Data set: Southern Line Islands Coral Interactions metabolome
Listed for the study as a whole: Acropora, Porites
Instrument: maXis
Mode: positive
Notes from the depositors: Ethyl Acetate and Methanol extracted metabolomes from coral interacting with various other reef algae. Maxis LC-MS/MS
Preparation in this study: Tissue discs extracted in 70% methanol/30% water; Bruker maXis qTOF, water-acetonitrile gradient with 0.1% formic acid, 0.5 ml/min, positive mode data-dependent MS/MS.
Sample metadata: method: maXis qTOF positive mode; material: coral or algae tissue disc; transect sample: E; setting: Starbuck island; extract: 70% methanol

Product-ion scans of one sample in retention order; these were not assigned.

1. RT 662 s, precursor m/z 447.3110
121.0640:143
122.0889:143
123.0422:322
153.0481:146
158.9644:136
181.0791:140
195.0968:153
207.0965:163
209.0373:159
219.1331:159
233.1236:146
235.1305:179
237.1123:146
245.0667:140
275.1476:143
276.1489:209
277.1523:140
289.1411:136
291.1108:146
317.1087:166
318.1693:136
319.1825:166
321.1254:149
345.1929:156
354.0661:193
371.1581:146
379.2115:146
387.2220:159
389.3021:146
389.3438:183
391.3729:136
402.2679:149
405.3035:146
445.2395:449
445.2762:306
445.3638:1000

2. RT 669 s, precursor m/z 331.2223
82.8911:845
107.0834:742
121.1083:707
138.0625:535
139.1109:880
143.1054:535
163.0751:914
176.0274:569
177.0481:638
207.0973:673
217.1232:604
236.1090:362
246.0626:535
247.0783:466
251.1653:604
269.1890:517
271.9555:517
272.2542:517
273.1384:621
277.1761:431
283.1526:655
283.9671:517
313.1914:604
313.8469:552
329.1939:586
329.2352:1000

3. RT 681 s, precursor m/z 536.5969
94.0392:473
161.0979:473
165.0910:391
165.1243:409
188.9804:409
191.1811:446
193.0819:436
195.0644:391
200.1058:482
200.9485:455
221.1157:427
226.1158:400
240.0957:418
248.3066:464
254.2822:755
255.2894:637
259.2832:400
263.1231:400
284.2967:736
333.1368:400
346.1209:446
366.8974:418
367.8735:400
403.2367:409
427.2075:400
448.2390:509
473.3027:400
482.4920:418
495.2697:637
496.2679:591
533.3278:518
533.4106:527
533.5244:446
533.8671:446
534.5582:864
534.5966:1000

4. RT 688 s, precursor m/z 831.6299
101.0598:530
151.1122:602
226.9499:975
233.0668:542
247.1348:542
262.0852:542
265.0417:530
289.2100:554
313.2092:506
317.2022:518
319.1869:530
321.1277:542
347.1878:626
362.9294:530
368.1480:566
403.1766:566
406.9980:554
410.4265:1000
420.8844:506
425.4619:566
491.3235:506
496.5830:711
508.5876:928
509.5763:530
531.4321:626
583.8659:518
599.2937:626
614.5674:639
620.4432:614
630.7480:506
695.3611:506
751.7618:602
765.5676:530
787.0561:602
828.6489:530
829.6660:759

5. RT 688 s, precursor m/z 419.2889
107.0443:359
153.0537:462
155.1067:428
160.0813:350
178.0985:350
199.0006:428
210.0869:385
214.0374:368
223.1296:445
249.1225:359
253.9902:376
257.1433:402
263.1700:350
264.1676:350
277.1465:402
281.1369:359
283.1696:385
285.1088:385
299.1996:350
313.1000:436
314.1963:350
331.1812:359
331.3004:368
333.2309:470
345.2472:410
349.1904:350
359.1808:453
361.1926:607
363.2078:479
372.2302:428
401.1606:402
401.3303:504
403.3042:350
417.1795:350
417.2612:795
417.2946:1000

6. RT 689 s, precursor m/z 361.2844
90.9762:476
106.9825:378
123.0081:573
125.0941:536
135.0876:488
137.0587:585
144.0212:451
148.1079:561
158.9648:915
178.9848:488
191.0597:427
191.1092:451
193.0788:524
198.0694:390
221.0679:451
223.0908:415
226.9513:378
232.1105:464
239.8394:390
245.1486:403
258.1175:476
259.1258:512
259.1578:500
271.1486:415
273.1398:488
278.1412:427
299.1228:1000
305.2119:561
313.1315:403
313.2054:585
316.1925:500
327.1907:403
343.1459:378
345.1599:720
359.1907:1000
359.2733:646

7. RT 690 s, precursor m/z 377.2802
90.9743:325
116.0521:439
119.0516:325
123.0456:382
147.0634:382
154.0920:358
163.0792:317
165.0473:325
169.0836:366
175.9534:341
177.0852:301
185.0930:382
191.1065:268
191.1367:406
202.1604:276
223.1027:325
237.1036:341
253.1374:374
263.1591:423
263.1946:358
265.1744:366
277.1728:366
280.1264:366
288.7835:341
291.1526:382
305.1945:285
311.1377:358
313.2442:447
315.1882:341
317.1984:878
319.1511:301
319.1795:285
321.2096:309
358.2404:398
360.2511:325
375.2426:1000

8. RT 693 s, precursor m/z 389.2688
121.1493:389
123.0763:331
124.0849:380
137.1233:339
152.0425:339
163.8902:364
169.0465:265
183.0426:322
188.9819:306
193.0865:265
220.0707:331
222.0979:322
246.1550:281
247.1334:364
251.0852:281
253.1362:364
253.9031:380
261.1401:364
287.1474:273
288.1534:380
292.1675:265
301.1143:289
319.2171:314
321.2259:331
331.1541:562
331.2012:289
331.2301:389
333.1637:273
340.7593:273
341.1873:339
347.1859:289
369.2046:265
370.2455:265
373.1465:289
387.2362:1000
387.3273:364

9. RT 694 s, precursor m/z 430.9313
111.0052:151
137.0541:111
141.1787:88
158.9633:939
160.9638:91
163.1072:121
177.0138:106
199.0314:121
205.1485:119
217.1262:126
219.1045:119
226.9514:1000
228.9978:104
231.0595:91
233.1153:101
235.1284:126
249.1412:91
257.0731:91
259.0874:91
275.1586:88
277.1431:114
277.1696:99
291.1629:104
300.1703:91
333.3034:91
335.2248:109
341.2094:93
360.7463:96
361.0374:93
363.2759:88
364.1794:99
396.2246:151
428.3091:99
429.2323:144
429.2853:283
429.3285:207

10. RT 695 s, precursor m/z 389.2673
79.0885:337
139.0768:367
149.0247:265
162.0891:296
164.0716:419
181.0747:367
181.1202:419
184.9822:480
185.0034:510
211.0915:327
249.1407:377
257.1076:367
258.9299:429
261.1509:398
289.1416:449
299.8869:500
301.1324:327
303.2395:480
305.1418:429
313.1767:419
316.1813:408
319.2180:469
331.2053:367
333.1731:357
341.2380:419
342.1873:306
347.1980:377
347.2573:480
359.2161:408
371.2123:327
380.2864:275
386.2950:357
387.1689:296
387.1992:296
387.2335:1000
387.2862:531

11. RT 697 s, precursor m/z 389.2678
121.1037:500
123.1184:410
137.0562:461
151.1266:461
161.0216:513
167.1093:551
178.9865:590
188.9798:641
193.0786:384
197.1124:410
203.1036:577
204.0663:551
221.0706:513
221.1121:410
231.1378:423
235.1066:666
235.1280:564
237.1098:679
249.1440:461
251.1240:384
259.1671:564
261.1446:474
269.1299:436
275.1647:410
277.1890:795
289.1012:474
291.1862:397
301.2052:1000
305.0829:461
312.3321:397
333.2048:436
341.1794:461
376.2029:590
386.2405:513
387.2070:551
387.2363:897

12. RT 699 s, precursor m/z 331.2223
95.0864:726
104.0917:661
119.0888:532
123.0807:726
128.9549:726
149.0181:597
151.0880:306
193.0876:726
193.1236:532
205.1148:693
207.1379:290
213.1158:629
213.1361:871
214.9268:742
219.0961:581
251.2101:548
262.1276:1000
263.1469:548
271.8643:468
288.1420:532
291.1805:500
317.0433:645
329.1964:581

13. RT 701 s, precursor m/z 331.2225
74.9563:566
91.0581:887
109.0991:925
123.0769:680
156.0976:831
191.0794:774
238.0893:1000
239.1223:510
243.8452:434
249.1166:981
261.1070:566
263.1339:566
273.1653:661
286.2193:548
289.1665:642
303.1888:850
307.1490:774
315.1854:415
329.2003:642

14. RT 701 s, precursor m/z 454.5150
109.1053:246
112.1238:284
117.0903:235
161.0172:295
169.1979:224
175.1495:219
193.1152:300
213.1070:251
217.1589:295
219.1079:230
219.8568:224
221.1113:295
226.2548:639
230.2448:230
231.0509:262
231.0993:262
239.1624:262
247.2009:219
251.1280:219
254.2846:650
257.2810:279
263.1274:224
267.1688:257
270.1146:219
286.2463:251
319.2016:235
325.2144:268
338.2057:219
343.2204:246
344.0764:251
359.2176:224
373.1914:230
390.2263:246
408.9604:224
436.4881:1000
452.2980:240

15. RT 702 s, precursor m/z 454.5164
123.0808:178
131.9711:260
135.0087:230
137.0943:208
138.0974:182
149.1292:171
152.1534:167
165.1595:160
167.0629:152
169.0704:234
198.2207:164
200.1981:149
226.2537:1000
227.2568:152
230.2412:405
237.1465:167
240.2708:212
254.2831:569
255.2865:349
256.2722:309
258.2768:576
279.1587:342
282.3010:167
303.1530:178
311.3444:193
356.2310:152
362.7026:152
365.2201:152
369.1637:164
393.1870:164
395.2063:208
436.4839:353
436.7410:164
437.4949:409
452.2598:164
452.3132:171

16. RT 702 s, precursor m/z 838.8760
158.9641:255
160.0985:118
179.1222:154
220.1069:123
226.9541:639
236.1361:109
242.9422:115
279.2505:120
291.2166:140
293.1422:109
294.9363:280
309.1498:129
314.2485:112
319.2253:123
335.1877:106
353.8983:120
362.9235:798
379.9141:120
392.1892:112
400.9365:115
430.9131:1000
440.8644:134
471.2423:112
493.2389:120
498.8969:266
503.2571:109
508.5774:118
522.6009:148
523.6002:143
543.4969:120
566.8848:190
571.2798:109
629.4126:120
701.3662:115
774.5853:146
835.5484:120

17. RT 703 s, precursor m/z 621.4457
97.0661:281
123.0433:319
125.1318:300
135.1152:256
165.0521:256
195.0677:337
216.9255:281
226.9534:969
235.1310:618
237.1863:362
282.3055:294
283.1488:269
285.0980:394
295.1392:306
301.1464:256
321.1734:269
333.3282:275
339.0907:294
347.2426:306
349.1747:262
350.9763:281
363.2108:481
403.7271:281
416.9428:262
453.2407:256
494.5305:300
520.5877:700
553.3221:262
556.3930:269
557.2994:281
561.4514:312
589.3842:344
618.4440:369
618.6024:312
619.4012:1000
619.4846:337

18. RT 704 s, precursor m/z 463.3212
128.0429:432
139.0722:496
151.0703:432
151.1608:405
192.1477:405
198.0860:405
219.0600:405
221.1121:387
236.0965:414
249.1786:405
273.1413:387
290.1851:441
291.1846:396
291.2255:595
293.2480:460
303.2397:460
315.8772:523
321.2056:405
323.1884:396
337.1548:640
361.3206:396
376.3072:414
377.1903:441
389.2583:477
391.2478:396
401.2277:396
401.2994:496
403.3141:424
407.1722:441
426.7538:424
443.3127:667
443.3454:802
461.2035:424
461.2465:946
461.2815:928
461.3351:1000

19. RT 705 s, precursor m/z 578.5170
155.0869:293
181.1287:293
194.1868:287
207.1088:287
226.9485:306
231.1110:306
240.2589:331
254.2843:516
256.2792:306
282.3152:1000
303.0808:382
309.1690:318
311.1343:325
320.1868:280
323.7832:287
340.9705:318
362.4381:401
373.1939:408
391.2536:280
416.2449:280
443.8542:299
492.5597:554
493.5547:287
495.5102:325
506.5754:293
507.4326:280
508.3342:325
510.5309:293
510.5683:624
520.5979:350
548.2039:312
562.3583:287
575.3776:643
575.8769:363
576.3975:484
576.4814:331

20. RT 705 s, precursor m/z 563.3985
134.0717:116
151.1121:108
154.0624:105
158.9648:452
176.9688:114
177.0879:112
179.1013:127
197.0764:112
214.9906:120
226.9507:1000
235.0918:194
238.1012:105
254.2742:101
265.1357:114
275.2015:110
282.3166:110
289.1017:97
292.1895:101
300.9881:110
311.1308:99
345.2249:101
347.1840:112
352.1414:103
356.9985:105
362.9422:217
372.3492:97
386.2216:99
427.3190:125
473.7785:101
510.5691:97
516.3351:108
517.2310:103
561.3193:376
561.3596:127
561.4445:155
561.5421:101

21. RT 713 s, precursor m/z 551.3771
103.0556:287
142.9379:350
158.9628:294
249.1741:287
253.1548:364
254.2861:399
256.2602:483
266.2862:301
267.0753:364
268.2346:391
282.3138:287
296.3220:329
308.2391:280
319.1881:294
335.2043:336
347.2149:399
357.2278:308
383.3181:329
387.1621:301
393.1535:315
415.1869:322
417.2456:280
423.2311:294
474.2736:315
481.2734:315
485.3960:287
487.4585:301
493.5544:294
498.2796:336
506.5596:517
506.6895:287
507.5604:420
534.5281:294
548.8154:322
549.2811:287
549.3383:1000

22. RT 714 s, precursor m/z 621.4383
88.9033:443
91.1087:424
165.0490:415
199.1315:500
217.0428:443
238.9513:415
246.1581:443
265.1115:424
275.1703:481
282.3159:689
284.2911:396
315.2679:491
324.1349:481
335.1829:406
339.1372:472
349.1169:396
349.2322:509
351.0124:519
353.1224:415
416.0599:481
447.3389:481
447.3871:424
449.3239:396
450.2398:434
471.3833:453
490.3947:509
493.3610:424
521.5782:547
554.8757:415
557.4218:415
560.5113:434
618.4764:443
619.3561:641
619.3991:1000
619.4557:424
619.4693:491

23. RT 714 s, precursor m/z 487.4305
108.1131:437
113.1517:417
158.9793:417
160.9730:489
203.1170:469
205.1217:448
207.1506:417
209.1060:635
211.0533:469
215.0624:469
215.1237:479
237.1181:500
254.0331:417
264.1277:427
275.1208:427
280.9985:479
287.2688:510
293.1378:552
316.2015:437
333.2179:427
344.8718:469
345.2489:500
361.2473:708
361.2851:718
391.3920:489
398.3489:500
401.2894:614
417.1771:448
417.2910:542
419.3033:635
421.2522:479
442.3477:458
485.2684:583
485.3152:510
485.3683:1000
485.3800:635

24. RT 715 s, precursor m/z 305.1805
111.0450:721
123.0413:541
212.2366:1000
235.1283:557
236.1365:688
245.0770:721
261.1321:934
270.2154:787
288.1278:557
303.1356:820

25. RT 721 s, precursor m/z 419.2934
80.9956:331
121.1038:346
123.0478:446
123.0765:300
125.0940:323
155.0619:315
158.9599:477
161.0975:354
164.1202:392
173.1318:385
214.8123:315
219.1484:415
229.1150:331
237.1038:323
263.1601:369
264.1736:285
265.1061:346
285.1016:338
293.1697:369
300.1733:292
331.2994:285
333.2195:308
342.2502:292
349.2783:346
357.2473:285
359.2240:285
362.1270:362
362.2027:362
364.1485:338
364.1865:338
365.1926:300
373.1979:323
383.2190:338
417.2390:1000
417.2959:977
417.3792:346

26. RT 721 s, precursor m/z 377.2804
70.0422:289
109.1029:355
122.0980:331
123.0787:430
136.1096:331
163.1070:306
164.0871:289
165.0855:306
167.0270:322
169.0446:322
173.9735:298
175.1094:306
183.8332:405
191.0678:446
194.0423:314
206.1301:355
209.1098:388
212.1543:372
221.1151:298
237.1030:405
241.0459:322
243.9501:347
247.1281:405
260.1711:355
264.0992:298
273.1546:298
275.1608:372
291.1523:388
303.1497:405
310.0886:388
317.1663:331
317.2054:306
338.1790:298
375.2471:1000
375.3281:397
377.2860:471

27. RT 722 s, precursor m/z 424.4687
111.1163:541
119.0820:482
123.0390:682
137.0937:530
151.0827:494
165.0524:482
167.0683:447
172.1687:1000
180.0854:459
193.0816:482
194.1090:588
200.2023:482
205.1313:447
207.1058:612
221.1153:447
229.1242:506
235.1313:459
243.9441:518
249.1066:541
258.1623:447
267.1161:518
276.1664:647
287.0948:482
287.1184:659
289.1422:447
291.1492:471
311.2852:459
312.0723:518
318.1882:447
347.2135:471
365.1971:541
378.2406:506
387.2117:565
405.1928:459
405.2328:600
405.2930:482

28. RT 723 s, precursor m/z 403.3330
111.0807:488
116.0778:465
121.0995:465
125.0607:512
135.0437:477
141.0509:477
161.1279:581
179.0639:488
181.0884:477
184.9144:523
189.0840:512
193.0806:698
197.1115:872
205.1199:512
222.1049:523
229.1062:558
273.1384:547
275.1816:523
305.1306:605
314.2066:523
315.1953:570
316.8334:500
317.2197:535
319.2329:581
329.2352:477
331.2063:617
345.1582:465
347.2286:535
347.2565:477
359.1602:535
359.2130:465
387.2469:465
401.1803:1000
401.2067:465
401.2657:698
401.3254:698

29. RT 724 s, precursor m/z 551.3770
113.1287:490
163.1525:528
183.0592:490
199.1264:519
226.2511:425
226.2765:585
237.1052:453
247.1684:490
254.2871:783
268.2959:764
282.3138:1000
296.3506:453
297.3347:425
307.1406:453
309.1409:453
309.1671:472
311.0878:528
337.3189:462
350.2419:462
351.1700:481
387.3792:434
423.2246:481
449.2407:849
449.4010:490
481.2580:943
491.3087:434
492.5469:896
493.5427:736
506.3109:443
507.5657:509
521.2933:481
548.8596:443
549.3488:500
549.4031:613
549.4200:585
549.5770:453

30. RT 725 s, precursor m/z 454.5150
94.0659:197
123.0344:168
141.0200:168
147.1236:185
155.0667:189
158.9623:176
163.1044:213
179.0983:180
179.1436:164
201.0664:201
212.2365:201
215.2588:234
226.2519:1000
227.2598:172
233.1848:185
237.1067:180
239.8495:168
254.2832:193
258.1012:180
259.2953:201
261.2250:185
263.0231:205
284.2964:193
286.3126:168
301.0934:160
322.7770:160
371.1895:185
375.2037:189
385.2280:180
385.2750:160
395.2618:185
418.1956:164
435.2782:197
436.4947:180
452.2075:164
452.4794:660

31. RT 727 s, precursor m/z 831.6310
132.9839:251
158.9662:417
169.0475:288
221.1481:246
226.9510:1000
227.9480:288
233.0699:295
274.2154:258
313.1882:251
354.9933:251
362.9269:374
379.1706:264
413.2173:301
454.1576:246
466.5587:270
472.2983:251
487.2073:246
498.8922:258
499.3235:251
522.6019:779
523.5944:491
544.4546:246
558.8902:246
561.4528:276
585.4687:270
587.3436:264
587.4979:288
614.5627:258
634.8688:258
649.4600:288
699.5560:337
719.3081:270
787.2462:258
827.6775:295
827.7333:251
829.5778:344

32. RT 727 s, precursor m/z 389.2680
99.8907:267
118.0008:294
127.0788:281
133.9819:288
139.1476:288
149.0154:253
177.0801:274
182.9710:288
189.0897:274
191.1012:288
223.8468:253
226.0827:260
229.8511:281
233.1185:308
247.1286:356
250.0407:267
275.1654:274
277.1002:260
277.1599:308
279.1914:363
303.1875:267
304.2533:294
305.1253:514
305.1688:260
317.1669:288
319.2296:370
321.1742:308
328.2287:260
329.1958:301
333.1711:281
341.1958:390
344.2015:308
346.2614:260
373.2025:294
387.1612:356
387.2374:1000

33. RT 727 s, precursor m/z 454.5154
103.9575:376
113.0614:350
121.0690:376
127.0743:393
131.9645:350
137.0705:547
150.8114:564
155.0696:419
162.1403:436
165.0894:419
172.1137:368
175.0966:376
179.1067:470
180.9863:342
181.0833:384
182.9603:359
226.2541:872
229.8511:496
230.2474:384
233.2158:342
240.1665:368
254.0061:393
254.2836:368
297.0613:350
301.1368:342
317.1775:376
321.1314:453
352.4030:376
355.1659:419
375.2470:368
380.1906:368
385.1935:410
387.2557:342
436.4795:1000
437.4858:496
452.4800:872

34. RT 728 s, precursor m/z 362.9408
90.9762:76
110.0992:96
130.1577:98
158.9640:702
191.0682:75
191.1067:88
193.0833:86
207.1491:101
209.0383:75
211.1038:78
222.0785:86
222.9752:75
226.9516:327
233.1186:82
233.2159:82
235.1348:92
249.1132:75
253.1599:78
273.1872:92
287.0885:88
293.1363:141
293.1806:84
293.2453:90
294.1731:78
295.7490:76
303.1486:126
305.1219:80
305.2059:90
306.1206:88
307.2359:76
317.2086:80
345.1624:80
360.2151:103
361.1639:184
361.2273:310
361.2668:1000

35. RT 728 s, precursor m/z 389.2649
111.0850:349
131.9609:456
135.8453:369
144.0954:369
149.0251:476
149.0932:359
150.0255:553
150.0962:340
158.1057:417
163.1150:456
166.0821:476
178.9892:437
188.9823:883
189.1335:514
209.0818:369
237.1165:330
241.1330:398
244.8748:408
255.1272:359
279.1616:340
304.1597:330
320.1870:330
320.3865:417
323.2107:437
329.2008:456
333.1749:349
333.2020:437
348.1009:437
356.1907:398
362.1884:388
373.1757:408
374.1606:427
387.2268:1000
387.2654:553
387.3022:408
387.3375:504

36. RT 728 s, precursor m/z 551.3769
49.0150:358
95.9616:382
109.0678:382
121.0646:447
130.1668:358
133.1011:366
149.1345:455
151.0853:382
174.9387:398
184.1063:374
226.9442:545
250.1258:350
254.2826:1000
259.0236:358
273.1815:374
279.1301:342
293.1669:342
321.2635:447
343.2238:358
462.4066:350
463.3829:374
464.5209:358
467.5438:390
477.2554:350
480.3012:431
490.3933:350
492.5515:699
493.5516:919
506.5681:537
535.6113:366
548.3510:504
549.3090:488
549.3582:903
549.4727:382
549.6142:691

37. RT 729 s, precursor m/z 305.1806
91.0181:623
113.0614:557
123.0767:787
132.0858:819
161.0827:705
187.1570:672
202.1550:639
204.1066:672
236.1276:1000
245.2050:787
249.1006:688
249.1949:492
261.2064:705

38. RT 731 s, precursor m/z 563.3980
109.1019:78
116.1081:97
135.0000:97
135.1156:92
137.1313:97
158.9640:595
161.1358:95
172.9831:90
179.0749:92
204.9750:86
218.9180:93
223.1388:78
226.9503:1000
227.9581:128
240.2655:92
261.1455:133
268.3118:100
271.3229:100
279.1285:95
284.3031:88
291.1531:102
293.1365:85
330.2189:90
335.1889:85
375.2859:86
397.0736:86
442.2587:85
494.2844:83
504.3023:86
520.0057:111
553.3288:80
560.4338:95
560.4627:157
560.5187:128
561.3474:166
561.4288:130

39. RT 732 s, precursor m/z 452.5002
102.1072:649
163.1077:386
175.1129:386
178.9863:351
179.0965:421
181.0918:377
182.9634:404
188.9889:482
193.0807:342
200.2051:412
221.0924:395
226.2546:360
228.2322:763
230.2442:377
234.1231:360
242.2847:623
254.2814:386
254.7623:351
256.2639:1000
257.2750:421
260.2140:360
267.1271:404
282.3196:342
283.1604:465
296.3044:482
315.1976:430
363.2430:421
385.2735:710
391.2167:360
392.1952:368
399.1512:395
403.2734:377
434.4876:438
436.4727:605
439.9561:412
449.3024:368

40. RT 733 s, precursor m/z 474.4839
110.1119:537
116.0530:634
132.9912:598
135.0000:561
137.0779:561
164.9226:512
166.0671:793
172.1171:915
173.1154:549
174.1134:524
188.1444:561
247.1386:610
264.1231:549
280.3507:512
319.1878:646
319.2340:634
335.2951:512
339.1401:512
339.1795:1000
349.1460:610
374.1884:573
374.3810:573
375.1786:549
375.2440:598
377.2710:512
380.1877:537
404.3213:500
409.2227:610
414.2548:720
415.3168:512
417.3054:512
428.3239:549
453.9637:512
471.3363:524
472.3209:585
472.4843:646
